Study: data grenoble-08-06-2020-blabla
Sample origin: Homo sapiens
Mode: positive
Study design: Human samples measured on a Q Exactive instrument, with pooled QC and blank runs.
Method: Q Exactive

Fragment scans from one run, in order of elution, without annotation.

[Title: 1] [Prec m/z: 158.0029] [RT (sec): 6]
125.003/100.0
97.008/40.4
106.992/23.8
55.935/13.3
78.998/11.5
111.969/11.3
146.961/10.4
128.951/7.4
70.942/7.0
129.979/6.9
153.956/4.9
88.953/4.3
112.112/4.2
135.945/3.7
72.938/3.6
125.961/3.5
112.076/3.0

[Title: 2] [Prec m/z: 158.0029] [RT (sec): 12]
125.003/100.0
97.008/40.4
106.992/23.8
55.935/13.3
78.998/10.3
111.969/9.1
146.961/7.7
128.951/7.4
70.942/5.9
129.979/5.4
153.956/5.1
112.112/4.8
88.953/3.8
135.945/3.7
112.076/3.7

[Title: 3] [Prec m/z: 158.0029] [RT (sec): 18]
125.003/100.0
97.008/39.7
106.992/26.1
55.935/13.1
78.998/10.6
146.961/8.3
111.969/7.0
128.951/6.7
153.956/5.4
129.979/5.3
70.942/4.7
72.938/3.9
135.945/3.5
112.076/3.3
125.961/3.1

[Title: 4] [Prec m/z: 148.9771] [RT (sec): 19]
93.071/100.0
131.049/48.8
79.055/48.4
107.086/47.6
148.977/43.6
81.071/35.1
103.055/35.0
121.029/34.1
139.029/33.9
91.055/33.7
107.049/31.6
121.968/29.2
53.040/28.5
121.065/26.5

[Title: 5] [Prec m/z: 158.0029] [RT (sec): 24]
125.003/100.0
97.008/40.4
106.992/25.5
55.935/13.1
78.998/11.3
146.961/8.7
128.951/6.3
111.969/6.3
153.956/5.6
70.943/4.6
129.979/4.5
135.945/4.2
72.938/3.6
112.076/3.4
112.113/3.3

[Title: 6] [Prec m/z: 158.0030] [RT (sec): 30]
125.003/100.0
97.008/41.1
106.992/25.3
55.935/13.0
78.998/10.4
146.961/9.7
128.951/6.4
153.956/5.1
111.969/5.1
135.945/4.0
129.979/3.9
72.938/3.9
70.942/3.7
112.076/3.4

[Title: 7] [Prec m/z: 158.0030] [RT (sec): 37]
125.003/100.0
97.008/39.9
106.992/25.1
55.935/13.7
78.998/11.5
146.961/8.5
128.951/6.2
111.969/5.4
153.956/4.7
129.979/3.7
135.945/3.3
72.938/3.1

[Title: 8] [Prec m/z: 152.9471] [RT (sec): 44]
130.017/100.0
102.022/43.7
107.001/35.9
88.991/30.2
148.027/25.4
70.980/21.4
120.033/20.4
84.012/14.3
134.995/11.9
112.007/10.1
125.011/7.3

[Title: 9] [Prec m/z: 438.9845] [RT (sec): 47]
403.007/100.0
438.983/18.2
80.948/15.6
381.024/8.7
62.982/8.1
112.896/4.8
199.991/4.4
255.033/4.0
206.894/3.3

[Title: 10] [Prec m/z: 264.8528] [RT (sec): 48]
80.948/100.0
98.976/73.0
158.996/34.8
116.986/28.1
177.007/27.7
162.991/23.6
144.981/21.9
207.014/17.5
205.002/16.0
84.960/10.0
223.012/9.3
206.894/6.4
134.997/5.8
191.040/5.4
138.906/4.9
122.071/4.5
196.864/4.3
219.017/3.6
82.945/3.0

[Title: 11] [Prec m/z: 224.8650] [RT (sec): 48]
104.993/100.0
116.992/15.2
135.003/10.4
62.982/5.1
96.922/5.0
98.919/4.7
165.013/4.7

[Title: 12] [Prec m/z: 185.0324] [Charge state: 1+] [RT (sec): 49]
126.024/100.0
125.021/77.0
84.960/66.6
68.027/63.7
182.956/34.0
106.137/30.2

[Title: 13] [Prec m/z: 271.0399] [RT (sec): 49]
96.922/100.0
104.993/64.2
165.013/19.5
225.034/16.4
203.052/15.6
135.003/15.0
116.993/12.0
90.977/10.0
80.949/6.4
82.946/3.5

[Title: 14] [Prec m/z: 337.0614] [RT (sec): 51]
337.061/100.0
204.024/13.4
132.003/11.1
279.056/9.0
203.077/6.6
146.019/4.7
175.045/4.3
138.052/3.4
219.026/3.1
178.009/3.0
62.983/2.8
233.051/2.7
217.055/2.6
221.087/2.3
247.066/2.3
261.046/2.0
98.919/1.7
156.877/1.7
164.029/1.6
96.922/1.5
221.052/1.4
189.061/1.0

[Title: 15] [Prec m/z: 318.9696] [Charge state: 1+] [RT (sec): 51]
203.052/100.0
80.948/84.1
138.906/24.8

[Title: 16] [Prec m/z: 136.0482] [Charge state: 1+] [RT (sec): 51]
136.048/100.0
68.092/8.9
68.095/7.9
117.084/5.6
57.956/5.2

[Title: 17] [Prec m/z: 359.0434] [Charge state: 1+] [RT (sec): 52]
359.043/100.0
269.048/24.7
62.983/10.4
199.990/8.4
132.003/7.7
204.024/6.9
301.038/6.9
255.033/4.6
257.048/3.9
287.059/3.9
146.019/3.6
138.052/2.0
226.006/1.9
315.054/1.9
134.019/1.9
189.061/1.5
175.045/1.2
160.035/1.2
243.033/1.2
271.064/1.0
323.019/1.0
178.008/0.9

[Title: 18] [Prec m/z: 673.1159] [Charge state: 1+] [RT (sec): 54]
673.115/100.0
337.062/55.9
315.080/40.6
381.025/36.0
199.990/12.7
204.024/8.3
132.003/7.2
62.982/6.2
255.033/5.9
279.057/5.3
269.048/4.7
323.020/3.6
359.044/3.4
203.077/3.4
146.019/2.8
175.046/2.6
247.066/2.3
182.042/2.1
138.053/2.0
178.008/1.8
233.051/1.8
217.055/1.8

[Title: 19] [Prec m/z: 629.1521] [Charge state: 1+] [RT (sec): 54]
337.061/100.0
629.151/60.0
315.079/14.5
204.024/11.4
132.003/8.7
279.056/8.0
203.077/5.9
175.045/3.8
146.019/3.6
247.066/3.4

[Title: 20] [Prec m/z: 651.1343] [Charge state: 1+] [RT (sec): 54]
651.133/100.0
315.080/77.9
359.043/50.6
269.048/16.5
199.991/6.2
301.038/5.1
62.983/4.8
132.003/4.8
287.059/4.7
204.024/4.2
182.042/3.7
257.074/3.0
255.033/3.0
257.048/3.0

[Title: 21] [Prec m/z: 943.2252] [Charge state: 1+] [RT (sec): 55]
651.133/100.0
315.080/88.2
359.043/67.6
269.048/17.6
301.038/5.4
199.991/5.1
943.217/4.5
204.024/4.1
287.059/4.1
62.983/3.3
255.032/3.3
132.003/3.3
182.042/3.1

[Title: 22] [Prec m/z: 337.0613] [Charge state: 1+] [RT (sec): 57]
337.061/100.0
204.024/13.4
279.056/10.6
132.003/9.8
203.076/5.5
175.045/4.2
146.019/4.2
178.008/3.9
138.053/3.7
233.050/2.8
217.055/2.7
247.067/2.4
62.982/2.4
221.087/2.2
164.029/1.7
261.046/1.6
160.034/1.1
221.051/1.1
235.066/1.1
189.061/1.0
182.042/0.9
72.081/0.9

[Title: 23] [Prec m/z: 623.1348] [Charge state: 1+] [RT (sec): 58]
623.135/100.0
331.047/41.7
287.055/36.9
243.065/21.3
305.065/17.8
56.966/16.4
225.054/15.2
269.044/9.2
261.075/6.4
199.075/5.7
125.107/3.3
164.023/3.2
217.086/3.0
72.960/2.8
144.033/2.5
181.065/2.4
231.065/2.4
201.055/2.2
142.018/2.2
172.028/2.0
200.023/2.0
128.002/1.9

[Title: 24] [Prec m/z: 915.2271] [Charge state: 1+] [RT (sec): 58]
623.135/100.0
331.048/91.3
287.054/29.2
305.065/16.3
243.065/16.2
225.054/11.2
56.966/10.7
269.045/7.6
199.075/4.7
261.075/4.1

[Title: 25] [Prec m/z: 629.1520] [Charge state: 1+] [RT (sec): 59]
337.061/100.0
629.151/59.3
315.079/13.1
204.024/10.6
132.003/7.8
279.056/7.1
203.077/5.5
175.045/3.5
138.052/3.1
146.019/3.1

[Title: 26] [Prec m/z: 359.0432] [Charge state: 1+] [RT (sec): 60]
359.043/100.0
269.048/26.8
62.982/10.5
199.991/9.1
132.003/8.4
301.038/8.1
204.024/7.3
255.033/4.7
287.059/4.4
146.019/3.9
257.048/3.7
138.052/2.3
134.019/2.2
315.054/2.2
243.032/2.0
226.006/2.0
341.306/1.9
189.061/1.7
271.063/1.6
175.045/1.3
57.070/1.2
283.027/1.1

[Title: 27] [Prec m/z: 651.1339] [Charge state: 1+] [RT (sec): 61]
651.133/100.0
315.080/80.3
359.043/49.0
269.048/16.0
199.990/6.5
62.982/4.6
287.058/4.5
301.038/4.4
132.003/4.3
204.024/4.0
182.042/4.0
255.033/3.3

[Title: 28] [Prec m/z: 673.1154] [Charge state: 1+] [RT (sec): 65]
673.115/100.0
337.062/53.8
381.025/34.6
315.079/33.8
199.991/12.3
204.024/8.9
132.003/6.8
62.982/5.6
255.032/5.6
279.056/4.4
203.076/3.4
323.020/3.4
269.047/3.0
175.045/2.8
146.019/2.7
359.043/2.4
182.042/2.1
138.053/2.0
178.009/1.7
247.067/1.7

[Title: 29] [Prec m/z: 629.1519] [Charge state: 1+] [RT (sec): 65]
337.061/100.0
629.151/61.9
315.079/15.7
204.024/10.5
132.003/7.8
279.056/7.7
203.076/5.2
247.067/4.0
175.045/3.8

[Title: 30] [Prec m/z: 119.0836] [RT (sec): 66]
73.085/100.0
72.081/28.4
56.058/11.7
55.055/4.6

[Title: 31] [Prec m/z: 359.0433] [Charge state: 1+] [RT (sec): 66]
359.043/100.0
269.048/24.1
62.982/11.9
199.990/8.6
132.003/8.1
301.038/6.8
204.024/6.3
287.059/4.5
255.033/4.2
146.019/3.9
257.048/3.0
226.006/2.3
315.053/2.0
138.053/1.9
160.034/1.8
189.061/1.7
243.033/1.5
175.046/1.5
134.019/1.2
162.050/1.0
57.071/1.0
144.985/0.8

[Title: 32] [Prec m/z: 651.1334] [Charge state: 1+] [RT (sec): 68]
651.133/100.0
315.079/88.8
359.043/52.7
269.048/17.1
199.990/7.0
301.038/5.3
62.982/4.8
287.059/4.4
182.042/4.1
204.024/3.9
132.003/3.5
255.033/3.2
257.074/2.9

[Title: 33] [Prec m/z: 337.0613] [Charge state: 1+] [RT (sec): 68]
337.061/100.0
204.024/12.8
279.056/10.4
132.003/9.3
203.076/6.5
146.019/5.2
138.052/3.5
175.045/3.5
178.009/3.3
62.982/2.8
233.051/2.6
247.066/2.4
217.055/2.3
261.045/2.2
221.089/2.1
221.051/2.0
160.034/1.8
164.029/1.1
72.081/1.0
189.061/1.0
235.066/0.9
265.063/0.9

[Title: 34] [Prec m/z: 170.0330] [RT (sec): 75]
142.045/100.0
127.034/45.4
153.013/41.2
141.041/27.1
126.030/14.8
99.039/14.2
98.035/13.8
70.041/10.5
128.986/5.0
55.030/4.9
71.038/4.5
96.020/4.4
99.033/4.3
56.033/3.3
71.044/3.1
152.009/3.1

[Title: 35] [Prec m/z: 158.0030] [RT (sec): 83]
125.003/100.0
97.008/40.8
106.992/25.2
78.998/9.3
112.076/4.7
84.045/4.6
99.045/4.0

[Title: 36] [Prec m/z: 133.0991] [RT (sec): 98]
87.100/100.0
86.097/22.8
70.074/11.5
69.071/3.4

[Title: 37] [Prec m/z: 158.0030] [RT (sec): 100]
125.003/100.0
97.008/41.9
106.992/23.2
112.112/11.3
78.998/10.9
55.935/3.7
112.076/3.4
86.097/3.2

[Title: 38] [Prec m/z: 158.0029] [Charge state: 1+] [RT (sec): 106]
125.003/100.0
97.008/41.9
106.992/25.0
78.998/10.0
112.112/4.7
55.935/4.5
112.076/3.7

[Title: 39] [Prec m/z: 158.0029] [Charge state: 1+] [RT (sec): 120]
125.003/100.0
97.008/39.8
106.992/23.5
78.998/10.1
112.112/5.0
55.935/4.8
146.961/3.5

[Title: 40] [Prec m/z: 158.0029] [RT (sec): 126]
125.003/100.0
97.008/39.7
106.992/24.2
78.998/9.6
55.935/5.7
112.112/4.5
146.961/3.4
112.076/3.1

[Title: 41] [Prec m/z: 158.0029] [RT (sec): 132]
125.003/100.0
97.008/41.7
106.992/23.8
78.998/12.8
55.935/5.4
146.961/3.9
112.076/3.7
112.112/3.6
84.045/3.1
111.969/3.0

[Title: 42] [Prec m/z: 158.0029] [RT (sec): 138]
125.003/100.0
97.008/40.5
106.992/23.3
78.998/10.2
55.935/6.5
112.112/4.1
146.961/3.5

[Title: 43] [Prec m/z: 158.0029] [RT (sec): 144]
125.003/100.0
97.008/41.4
106.992/24.4
78.998/11.3
55.935/6.0
146.961/4.1
60.045/3.6
112.112/3.6
111.969/3.2

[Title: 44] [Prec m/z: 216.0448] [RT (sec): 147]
175.018/100.0
193.028/43.6
147.023/30.1
165.033/25.9
148.018/20.6
97.008/15.2
211.039/13.7
200.984/7.6
130.008/6.6
151.018/4.4
157.007/3.9
187.988/3.6
78.998/3.5

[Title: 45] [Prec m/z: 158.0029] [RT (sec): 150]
125.003/100.0
97.008/40.6
106.992/25.8
78.998/9.8
55.935/7.3
146.961/4.9
112.112/4.5
111.969/4.3
112.076/4.2

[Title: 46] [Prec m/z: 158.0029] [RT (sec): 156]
125.003/100.0
97.008/39.0
106.992/22.6
78.998/10.9
55.935/7.4
146.961/4.4
111.968/3.6
130.065/3.4
112.076/3.2
128.951/3.1
112.112/3.1

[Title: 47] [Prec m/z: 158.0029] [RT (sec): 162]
125.003/100.0
97.008/41.4
106.992/23.9
78.998/10.6
55.935/6.8
146.961/4.5
128.951/3.8

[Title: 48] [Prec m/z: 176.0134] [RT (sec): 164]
125.003/100.0
106.992/32.4
97.008/31.5
176.013/19.2
158.003/19.1
130.065/12.1
128.951/9.8
146.961/9.2
55.935/7.9
78.998/7.2
102.055/4.7
135.945/4.5
153.956/4.2
130.050/4.0

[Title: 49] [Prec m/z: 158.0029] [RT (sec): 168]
125.003/100.0
97.008/40.2
106.992/24.1
78.998/10.6
55.935/6.4
146.961/5.0
128.951/3.4
111.969/3.2

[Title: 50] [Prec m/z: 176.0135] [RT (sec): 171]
125.003/100.0
97.008/28.4
106.992/28.0
158.003/20.7
176.013/16.2
130.065/13.8
128.951/9.1
146.961/8.9
55.935/7.8
78.998/7.5
153.956/4.7
102.055/4.6
148.076/3.1
135.946/3.1

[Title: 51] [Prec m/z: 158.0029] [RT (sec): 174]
125.003/100.0
97.008/39.9
106.992/23.4
78.998/10.5
55.935/6.4
146.961/5.3
128.951/4.0
111.969/3.5
112.076/3.1

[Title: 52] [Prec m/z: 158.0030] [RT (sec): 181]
125.003/100.0
97.008/41.5
106.992/23.4
78.998/12.5
55.935/8.4
128.951/4.9
146.961/4.9
112.076/3.6
111.969/3.2
153.956/3.2

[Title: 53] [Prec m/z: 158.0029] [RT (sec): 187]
125.003/100.0
97.008/40.6
106.992/24.7
78.998/10.0
55.935/8.2
146.961/5.0
128.951/4.6
111.969/3.4
129.979/3.4
112.076/3.3
153.955/3.1

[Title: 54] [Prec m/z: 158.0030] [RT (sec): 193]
125.003/100.0
97.008/38.3
106.992/24.4
55.935/10.0
78.998/9.4
146.961/5.0
128.951/4.0
111.969/4.0
112.112/3.9
112.076/3.4
129.979/3.4
84.045/3.4
153.956/3.3

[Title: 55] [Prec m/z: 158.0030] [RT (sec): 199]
125.003/100.0
97.008/39.7
106.992/22.8
78.998/9.9
55.935/9.1
146.961/5.6
112.076/4.2
128.951/4.1
153.956/4.0
112.112/3.7
129.979/3.3
111.968/3.2

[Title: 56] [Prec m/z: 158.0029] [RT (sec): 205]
125.003/100.0
97.008/41.8
106.992/23.5
55.935/10.5
78.998/10.4
146.961/6.5
112.076/6.1
128.951/5.8
111.968/3.8
153.956/3.7
70.943/3.4
112.113/3.3
84.045/3.1
135.946/3.0

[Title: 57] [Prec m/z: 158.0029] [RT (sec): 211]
125.003/100.0
97.008/37.8
106.992/23.3
55.935/10.0
78.998/9.9
112.076/6.5
111.968/6.4
146.961/6.3
153.956/5.2
128.951/5.1
112.112/4.8
84.045/4.1

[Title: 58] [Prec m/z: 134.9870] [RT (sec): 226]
97.008/100.0
125.003/25.6
55.935/17.7
78.998/13.0
72.938/8.2
125.961/7.0
107.049/6.3
106.992/5.7
90.948/5.3
79.055/4.6
93.070/4.2
107.086/3.8
107.951/3.3

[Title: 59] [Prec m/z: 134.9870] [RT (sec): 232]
97.008/100.0
125.003/29.8
55.935/18.4
78.998/12.0
72.938/8.8
106.992/7.2
125.961/5.8
90.948/5.8
107.049/5.4
79.055/4.5

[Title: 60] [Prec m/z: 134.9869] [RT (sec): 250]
97.008/100.0
125.003/24.9
55.935/22.1
78.998/12.1
72.938/8.2
125.961/7.7
90.948/7.6
106.992/5.9
107.050/5.6
79.055/4.8
93.070/3.5
107.951/3.5

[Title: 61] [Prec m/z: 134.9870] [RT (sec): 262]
97.008/100.0
125.003/28.9
55.935/21.9
78.998/14.1
72.938/10.4
125.961/8.4
90.948/8.2
107.049/5.4
106.992/5.2
79.055/4.2
107.086/3.9
89.940/3.7
107.951/3.5
93.070/3.5
71.930/3.3

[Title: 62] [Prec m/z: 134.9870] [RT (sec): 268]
97.008/100.0
125.003/26.1
55.935/20.1
78.998/10.7
72.938/8.9
90.948/7.8
125.961/6.4
93.070/5.3
107.050/4.9
106.993/4.5
79.055/4.2
107.950/3.9
107.086/3.6

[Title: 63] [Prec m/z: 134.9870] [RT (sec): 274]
97.008/100.0
125.003/25.7
55.935/20.1
78.998/11.7
125.961/8.7
72.938/8.6
90.948/7.9
106.992/6.4
107.049/4.4
79.055/3.8
107.951/3.1
